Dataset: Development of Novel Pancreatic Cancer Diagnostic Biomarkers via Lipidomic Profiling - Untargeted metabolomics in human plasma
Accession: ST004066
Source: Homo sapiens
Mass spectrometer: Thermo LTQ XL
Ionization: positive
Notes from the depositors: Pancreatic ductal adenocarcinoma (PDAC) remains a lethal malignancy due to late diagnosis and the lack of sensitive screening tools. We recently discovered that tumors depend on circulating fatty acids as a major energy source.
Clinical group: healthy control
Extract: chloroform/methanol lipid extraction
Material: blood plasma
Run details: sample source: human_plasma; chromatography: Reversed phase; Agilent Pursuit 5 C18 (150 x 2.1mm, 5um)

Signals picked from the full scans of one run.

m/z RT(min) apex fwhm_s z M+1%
149.023 0.18 4.6e5 5 - -
191.022 0.31 4.1e5 4 - -
149.022 0.51 5.5e5 5 - -
149.042 0.58 5.0e5 4 - -
149.022 0.71 4.7e5 7 - -
149.051 0.81 5.0e5 5 - -
185.116 0.81 4.1e5 4 - -
280.161 0.88 4.5e5 6 - -
149.052 0.94 4.5e5 3 - -
121.121 1.03 4.2e7 33 - -
62.067 1.04 5.0e5 3 - -
185.116 1.04 4.4e5 2 - -
138.906 1.08 9.2e5 3 - -
162.112 1.08 1.6e6 2 - -
204.122 1.08 1.0e6 2 - -
96.921 1.08 7.5e5 3 - -
203.052 1.09 7.5e6 12 - -
114.065 1.09 1.1e6 3 - -
80.947 1.10 1.4e6 7 - -
217.103 1.12 2.3e6 5 - -
187.047 1.12 1.1e6 8 - -
173.077 1.12 1.0e6 3 - -
116.070 1.13 1.2e6 10 - -
83.046 1.16 6.6e6 14 - -
281.171 1.16 3.0e6 19 - -
301.140 1.20 2.8e6 17 - -
114.066 1.20 8.4e5 3 - -
219.025 1.22 2.9e6 13 - -
118.086 1.22 2.1e6 17 - -
90.976 1.25 3.3e6 11 - -
158.963 1.25 3.3e6 10 - -
226.950 1.25 2.9e6 8 - -
157.083 1.27 2.2e6 18 - -
242.924 1.27 1.7e6 6 - -
106.950 1.27 1.2e6 6 - -
414.213 1.28 2.4e6 8 - -
132.101 1.32 4.8e6 18 - -
166.085 1.32 2.0e6 17 - -
245.135 1.36 2.1e6 2 - -
145.016 1.38 1.4e6 98 - -
207.158 1.50 7.5e6 4 - -
229.140 1.50 7.1e6 5 - -
224.184 1.50 3.1e6 4 - -
359.202 1.54 1.8e6 4 - -
391.228 1.54 1.4e6 4 - -
301.140 1.60 8.0e5 11 - -
79.075 1.60 3.8e6 167 - -
279.158 1.60 1.7e6 18 - -
61.064 1.61 1.1e7 152 - -
405.244 1.66 9.2e5 3 - -
376.258 1.73 4.1e7 10 1 23
398.239 1.74 9.6e6 21 1 23
393.284 1.75 2.4e7 19 1 23
121.122 1.79 3.5e7 40 - -
205.074 1.86 1.7e6 100 - -
384.215 1.95 3.5e6 8 1 22
368.220 2.01 1.5e6 9 - -
317.171 2.04 6.2e5 3 - -
122.125 2.05 3.0e6 150 - -
83.046 2.05 7.5e5 15 - -
260.192 2.08 6.4e5 27 - -
316.247 2.10 7.2e5 7 - -
135.101 2.15 1.4e6 135 - -
121.122 2.23 3.8e7 104 - -
103.111 2.23 1.9e7 162 1 7
157.083 2.23 9.8e5 61 - -
260.236 2.27 2.6e6 8 - -
189.096 2.30 5.5e5 32 - -
342.262 2.44 6.4e5 6 - -
199.168 2.46 6.8e5 39 - -
185.116 2.64 4.5e5 3 - -
274.273 2.71 8.7e5 6 - -
280.161 2.74 7.9e5 29 - -
185.116 2.75 4.8e5 4 - -
288.288 2.84 3.9e6 8 - -
313.142 2.91 1.1e6 5 - -
259.189 2.92 1.5e7 8 1 14
281.171 2.92 6.0e6 7 - -
276.216 2.92 1.3e6 6 - -
185.116 2.92 1.2e6 8 - -
205.084 2.96 2.4e6 9 - -
279.158 2.96 9.2e6 12 1 16
301.140 2.96 5.2e6 8 1 16
260.236 2.96 3.1e6 5 - -
149.023 2.98 1.9e6 9 - -
205.074 3.00 8.4e5 4 - -
304.299 3.06 7.8e5 4 - -
415.291 3.07 1.9e6 5 - -
393.310 3.08 2.8e7 5 1 25
288.288 3.11 2.0e6 8 - -
290.283 3.16 4.0e6 7 1 21
145.016 3.19 6.9e5 5 - -
352.305 3.22 9.6e5 3 - -
157.083 3.22 6.3e5 4 - -
199.168 3.29 8.9e6 6 1 13
287.220 3.29 7.3e6 6 1 17
304.247 3.29 4.8e6 6 - -
111.116 3.29 1.9e6 6 - -
309.202 3.30 6.5e6 6 1 17
247.226 3.36 1.1e6 3 - -
269.207 3.36 7.0e5 2 - -
329.257 3.40 8.2e5 3 - -
157.083 3.41 5.8e5 22 - -
468.306 3.49 1.2e6 4 - -
542.322 3.51 1.1e6 4 - -
301.215 3.54 8.2e5 2 - -
285.241 3.56 6.2e5 3 - -
494.322 3.63 4.3e6 5 1 24
516.304 3.64 1.1e6 5 - -
299.257 3.65 5.3e5 4 - -
228.231 3.70 7.3e5 3 - -
568.337 3.74 1.6e6 4 - -
121.122 3.75 2.6e7 46 - -
544.337 3.76 2.3e6 5 1 31
482.322 3.76 5.1e5 2 - -
520.337 3.80 9.0e6 4 1 28
542.320 3.81 1.3e6 4 - -
316.319 3.82 1.9e6 9 - -
303.231 3.83 2.6e6 4 - -
325.213 3.83 9.4e5 3 - -
199.168 3.84 5.7e5 3 - -
260.192 3.89 5.1e5 11 - -
344.257 3.90 2.9e6 4 - -
327.231 3.90 2.0e6 4 - -
349.212 3.90 1.6e6 4 - -
214.252 3.93 1.1e6 8 - -
288.267 3.93 1.0e6 5 - -
546.353 3.94 5.8e5 2 - -
518.319 3.95 2.1e6 13 1 25
496.337 4.01 2.8e7 7 1 25
522.353 4.10 1.1e7 4 1 28
230.247 4.10 8.2e6 16 - -
544.335 4.10 1.5e6 4 - -
149.022 4.12 7.2e5 8 - -
231.250 4.16 1.4e6 12 - -
480.343 4.17 2.5e6 4 - -
256.262 4.20 9.7e6 4 1 17
325.309 4.20 6.1e6 16 1 23
343.319 4.20 3.6e6 16 - -
365.301 4.20 2.2e6 14 - -
316.319 4.20 2.1e6 10 - -
318.314 4.20 1.7e6 9 - -
301.140 4.20 1.5e6 23 - -
510.353 4.24 1.3e6 4 - -
482.358 4.26 4.8e6 4 - -
353.265 4.29 1.0e6 8 - -
282.278 4.30 8.0e6 4 1 17
228.231 4.30 2.1e7 4 1 16
270.278 4.30 3.1e6 4 - -
351.228 4.30 2.2e6 4 - -
346.273 4.34 4.4e6 4 - -
508.374 4.34 2.2e6 4 - -
122.125 4.36 1.3e6 21 - -
205.085 4.36 7.1e5 3 - -
242.247 4.37 1.2e6 2 - -
281.171 4.37 7.4e5 15 - -
283.273 4.38 2.8e6 3 - -
284.293 4.38 1.5e6 3 - -
546.351 4.42 5.4e6 4 1 28
199.168 4.42 4.9e5 4 - -
524.368 4.42 1.2e7 6 1 29
298.309 4.48 1.3e7 3 1 20
242.247 4.54 5.0e6 4 - -
292.260 4.54 1.3e6 2 - -
270.278 4.55 1.8e7 4 1 18
279.158 4.55 4.0e6 36 - -
324.325 4.58 1.0e6 2 - -
284.293 4.65 6.1e6 4 1 19
306.275 4.65 3.9e6 3 - -
413.264 4.66 1.1e7 7 1 25
391.283 4.68 2.9e7 6 1 26
149.023 4.68 2.9e6 6 - -
473.316 4.71 2.4e6 3 - -
310.309 4.71 3.8e6 3 - -
332.291 4.71 2.9e6 3 - -
371.314 4.72 4.9e6 4 - -
424.340 4.72 1.4e6 13 - -
381.296 4.73 3.0e6 4 - -
393.296 4.73 1.9e6 4 - -
312.325 4.75 3.0e6 4 - -
122.125 4.75 1.1e6 68 - -
298.309 4.78 2.4e6 4 - -
256.262 4.80 6.0e7 5 1 19
284.293 4.80 9.1e5 2 - -
301.139 4.81 1.0e6 23 - -
230.247 4.82 8.1e5 7 - -
205.085 4.82 7.1e5 15 - -
336.324 4.83 1.0e6 2 - -
244.262 4.83 8.1e5 5 - -
281.171 4.83 6.2e5 21 - -
311.304 4.84 2.4e6 3 - -
199.168 4.87 4.4e5 3 - -
280.161 4.89 3.7e5 4 - -
104.114 4.91 4.4e5 6 - -
271.281 4.93 6.3e5 3 - -
326.340 4.96 1.1e7 4 1 24
282.278 4.99 1.3e6 8 - -
280.262 4.99 7.8e5 2 - -
270.278 5.01 4.1e6 5 - -
298.309 5.04 1.6e7 4 1 20
